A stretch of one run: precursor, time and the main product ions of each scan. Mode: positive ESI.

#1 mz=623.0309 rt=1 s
strong (>30%): 540.0072 623.0318
medium (5-30%): 168.0035 289.9572 331.9556 393.9736 395.9753 413.9798 455.9882 457.9872 475.9967 477.9930 478.9922 541.0047 558.0151 559.0385

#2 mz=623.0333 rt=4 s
strong (>30%): 540.0045 623.0319
medium (5-30%): 289.9412 351.9547 415.9754 475.9946 477.9897 478.9920 541.0061 558.0148

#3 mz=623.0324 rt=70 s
strong (>30%): 477.9885 540.0063 558.0157 623.0306
medium (5-30%): 230.9223 232.9213 289.9444 291.9364 292.9216 331.9604 351.9663 353.9557 371.9611 391.9810 393.9675 413.9784 414.0061 416.9646 435.9972 450.1824 455.9888 457.9766 475.9910 478.9651 494.0029 541.0043 559.0196
weak (<5%): 267.9363

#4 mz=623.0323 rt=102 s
strong (>30%): 475.9940 477.9928 540.0060 623.0356
medium (5-30%): 125.9919 217.9127 243.9491 245.9326 247.9295 274.9332 287.9525 290.9458 291.9338 331.9578 350.9596 373.9658 392.0503 393.9682 413.9803 415.9667 433.9817 436.0026 455.9812 457.9750 478.9688 496.0074 541.0059 558.0129

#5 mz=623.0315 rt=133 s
strong (>30%): 477.9898 540.0081 623.0299
medium (5-30%): 125.9894 182.9699 246.9187 273.9119 285.9513 286.9819 331.9507 343.0826 373.9653 393.9701 395.9799 411.9920 415.9751 455.9883 476.0006 478.9873 541.0223 558.0221 559.0204
weak (<5%): 243.9833 336.8371 368.9423 429.9978 496.0402 535.7759

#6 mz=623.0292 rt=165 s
strong (>30%): 477.9897 540.0046 558.0186 623.0289
medium (5-30%): 85.0335 182.0779 183.1498 203.1017 204.9675 231.0986 243.1365 246.0932 247.9388 292.9231 331.9676 353.9582 374.0276 393.9751 395.9715 415.9645 444.9877 450.7420 451.1702 476.9968 486.7451 541.0069 605.2401 619.2709

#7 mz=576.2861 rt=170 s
strong (>30%): 576.2885
medium (5-30%): 110.0685 129.1019 229.1550 244.0997 291.1457 301.0818 320.1747 348.1653 349.1601 471.2404 571.2758
weak (<5%): 111.0737 147.1133 187.1077 234.1474 321.1769 329.1134 435.1967 456.2566 457.2299 487.2339 487.7390 523.3023 538.5947 557.2227 574.6133 574.7690

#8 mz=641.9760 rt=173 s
strong (>30%): 203.1008
medium (5-30%): 84.0433 169.0487 181.0919 183.1153 204.1118 243.1137 266.1185 276.0453 291.1425 358.1867 362.6993 404.1530 428.2253 429.2571 440.2650 476.4883 491.2556 514.2010 515.8010 551.9531 574.2773 632.1871 636.6276 638.6138 639.2391 639.2996 640.2864

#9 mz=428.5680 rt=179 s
strong (>30%): 201.1225
medium (5-30%): 86.0995 88.0399 110.0697 120.0791 129.0667 129.1037 130.0849 144.0645 156.1005 157.1039 183.1179 187.0907 189.0893 197.1259 199.1825 215.1469 217.1140 227.0708 227.1540 229.1481 234.0966 258.1479 308.1783 366.1734 383.1631 388.1927 400.2090

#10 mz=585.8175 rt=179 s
strong (>30%): 215.1377 585.8224
medium (5-30%): 101.0984 120.0676 132.0759 191.1116 203.0589 217.1392 226.1564 229.1553 231.0599 238.1608 239.1146 291.1469 350.8419 406.1641 408.2081 444.1905 448.7877 478.7502 479.2668 481.1970 494.8699 518.7095 520.2333 525.7186 527.2432 583.7438

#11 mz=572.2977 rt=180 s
strong (>30%): 291.1441 292.1483
medium (5-30%): 86.0959 187.0772 187.1077 204.0892 229.1500 231.0964 233.1353 245.0929 279.0961 293.1516 343.1647 345.1425 363.1862 382.6646 390.1819 398.6787 455.7122 464.7303 471.9018 507.2687 507.7579 514.7986 532.7413 564.8962 569.2931 570.2534

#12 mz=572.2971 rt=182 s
strong (>30%): 291.1455
medium (5-30%): 203.1033 229.1545 231.0974 279.0953 292.1453 416.1860
weak (<5%): 123.0645 226.1198 244.1235 245.1013 293.1479 343.1564 383.2242 415.2184 420.5022 442.7510 451.7319 455.7156 464.7110 483.8521 494.5959 495.1474 511.4681 543.2753 550.9145 564.7920 569.2740

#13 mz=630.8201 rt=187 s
strong (>30%): 203.1000 215.1384 630.8235
medium (5-30%): 129.1047 136.0739 198.0887 201.1361 216.1414 230.1580 243.1382 297.1499 358.1741 363.1633 365.6727 406.2029 413.1888 415.2565 428.2584 435.8125 441.1933 463.7485 477.2639 502.2433 509.7528 515.2439 581.3130 587.5642 628.3456

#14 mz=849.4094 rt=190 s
strong (>30%): 849.4135
medium (5-30%): 110.0702 179.0350 196.1088 215.1356 273.1503 274.0912 291.1838 297.1492 320.1769 348.1721 349.1699 466.1746 502.2437 503.2512 560.2545 605.3155 643.2867 718.2985 808.0008 809.0062 809.2441
weak (<5%): 166.0611 176.1319 252.1413 414.1694 734.4001 809.3663

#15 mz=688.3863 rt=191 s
strong (>30%): 387.2202 474.2498 688.3798
medium (5-30%): 173.0930 187.0701 187.1419 189.1272 200.1098 215.1358 230.1092 243.1385 248.0862 252.1371 258.1435 268.1294 269.1717 286.1410 290.1650 330.1699 342.2034 373.2088 388.2216 457.2514 475.2544 522.1684 588.2967 671.3702 672.2983

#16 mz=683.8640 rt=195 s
strong (>30%): 683.8544
medium (5-30%): 129.1001 229.1487 286.1747 292.1915 295.1239 326.1517 356.1501 447.2315 456.1626 471.2581 483.2107 500.2647 523.2103 566.8591 581.2797 610.6152 618.8116 635.7120 638.2430 653.3079 674.3759 675.8666 680.3086 680.3462 681.7922 682.2192 682.3248

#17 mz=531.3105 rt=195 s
strong (>30%): 199.1788 215.1377 268.1408 273.1353 455.9263
medium (5-30%): 120.0809 129.1040 130.0677 159.0855 182.0620 183.1546 185.1579 187.1435 197.1242 216.1423 279.1367 287.1328 315.1683 341.2173 358.1655 454.2076 456.2514 459.5025 469.1994 493.9554 527.2496 528.2441 531.3161

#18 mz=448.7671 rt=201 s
strong (>30%): 392.2233 392.7238 448.7697
medium (5-30%): 86.0983 110.0701 116.1083 120.0809 128.1081 129.1016 136.0738 147.0737 173.1265 215.1386 217.1152 226.1175 243.1301 264.1673 268.1430 290.1115 298.1372 302.1656 318.7050 364.1984 369.2182 369.6506 405.1338 429.1295 438.7558

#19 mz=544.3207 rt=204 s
strong (>30%): 173.0948 173.1268 201.1199 302.1328 430.1912
medium (5-30%): 86.0976 120.0790 132.1018 174.1351 185.1634 187.1115 203.1020 213.1572 215.1386 229.1510 233.1648 245.1940 249.1236 287.1594 303.1366 314.2067 331.1216 370.1955 378.1647 415.2199 416.2264 529.2545 544.3234

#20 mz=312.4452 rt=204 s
strong (>30%): 110.0714 155.0818 156.0767 157.1058 187.0702 242.1992 270.1923 284.1339
medium (5-30%): 95.0530 112.0882 113.0745 124.0443 129.1015 130.1118 138.1300 140.0813 159.0742 169.0840 175.0295 183.1481 200.1376 207.0829 225.1721 226.1774 231.1241 253.1597 266.1534 269.2028

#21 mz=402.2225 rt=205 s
strong (>30%): 173.1278
medium (5-30%): 86.0947 120.0823 129.1020 132.1009 136.0753 171.1194 174.1307 185.1062 186.1035 187.1471 195.1125 201.1208 203.1022 215.1389 237.1305 252.1000 254.1616 255.1637 292.1539 302.1643 311.1237 312.1014 341.2024 350.1666 356.2062 373.2378 400.1507

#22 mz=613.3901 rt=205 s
strong (>30%): 185.1655 187.1077 213.1585 215.1375 288.1554
medium (5-30%): 119.0529 120.0811 130.0866 173.1354 186.1654 187.1469 188.1113 214.1647 233.0918 252.1707 253.1090 289.1504 302.1750 310.2103 314.2038 316.1642 326.2405 371.1426 375.1230 397.6927 427.2886 437.1336 511.0454

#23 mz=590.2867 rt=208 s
strong (>30%): 136.0752 165.0528 182.0807 193.0951 239.1036 293.1159 340.1609 350.1323 439.2298
medium (5-30%): 102.0549 110.0717 132.1019 201.1247 215.1365 243.1291 263.1381 265.1162 322.1528 368.1417 377.1457 395.2046 407.7144 421.2213 440.2294 471.2419 476.2101 532.2209 590.2854

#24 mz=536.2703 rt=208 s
strong (>30%): 120.0799 201.0883
medium (5-30%): 86.0983 102.0553 110.0702 121.0808 136.0748 145.0853 148.0544 155.0811 171.1102 177.0992 177.1167 178.1000 205.0959 225.1193 240.0974 243.1347 258.1568 272.1089 277.1181 279.1666 319.7818 334.1371 387.1633 412.2277 451.0428 486.2480

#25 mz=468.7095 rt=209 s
strong (>30%): 129.1007 132.0801 159.0916 170.0586 240.1295 260.1960 460.1921
medium (5-30%): 84.0833 86.0956 101.0684 130.0676 132.1023 190.0671 197.1266 200.1402 201.1252 227.1008 229.1180 231.0612 243.1703 257.0941 285.0901 286.1031 333.0905 353.1828 389.2411 400.1070 403.1801

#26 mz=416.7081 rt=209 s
strong (>30%): 110.0709 120.0795 143.1174 189.1281 198.1142 263.1384 277.1392 294.1670 334.1671 416.7097
medium (5-30%): 157.0603 159.0919 170.0577 182.0811 185.1280 187.1495 199.1768 202.1257 224.1701 247.1345 272.1422 277.0925 278.1437 283.1373 286.1454 312.1854 314.1463 341.1104

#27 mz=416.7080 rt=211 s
strong (>30%): 110.0699 120.0800 198.1128 201.1230 212.1076 263.1369 277.1419 294.1698 416.7034
medium (5-30%): 86.0956 112.0846 123.0565 140.0789 141.0854 143.1180 173.1296 187.1427 199.1885 216.1110 235.1211 272.1426 286.1462 320.1644 328.1507 343.1772 395.2141 405.2283 407.1865

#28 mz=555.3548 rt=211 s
strong (>30%): 297.1549 325.1500 555.3564
medium (5-30%): 120.0813 147.1146 187.1477 199.1763 215.1389 218.1482 223.1084 227.1718 229.1527 231.0957 263.1133 331.2277 341.2131 385.7134 410.2361 438.2412 463.7826 468.3748 496.3682 512.2575 535.1174 537.2693 547.3386 552.7532 553.8081

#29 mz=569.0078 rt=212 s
strong (>30%): 199.1794 215.1381 227.1747
medium (5-30%): 86.1005 110.0719 129.1021 187.1056 201.1216 212.1344 216.1486 229.1559 259.0951 277.1177 278.1198 314.2067 322.1429 331.1176 340.2572 421.2397 438.2343 446.8344 455.9200 466.3154 488.5715 494.2093 544.7725 566.3244 566.3610

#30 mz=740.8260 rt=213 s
strong (>30%): 189.1236 290.1711 740.8235
medium (5-30%): 132.1015 159.0773 166.0859 189.0832 215.1367 217.1211 272.1293 272.1567 346.1340 413.2467 482.5761 507.2899 555.2583 582.2264 600.2891 620.5091 646.7634 654.3336 657.2916 667.4686 675.2752 731.7975 732.3175 738.3205 738.4266

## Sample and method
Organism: Homo sapiens
MS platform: maXis
Clinical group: cystic fibrosis
Material: sputum
Extract: ethyl acetate and methanol
Method: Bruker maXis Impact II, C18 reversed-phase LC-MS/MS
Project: Longitudinal CF Sputum Samples
Accession: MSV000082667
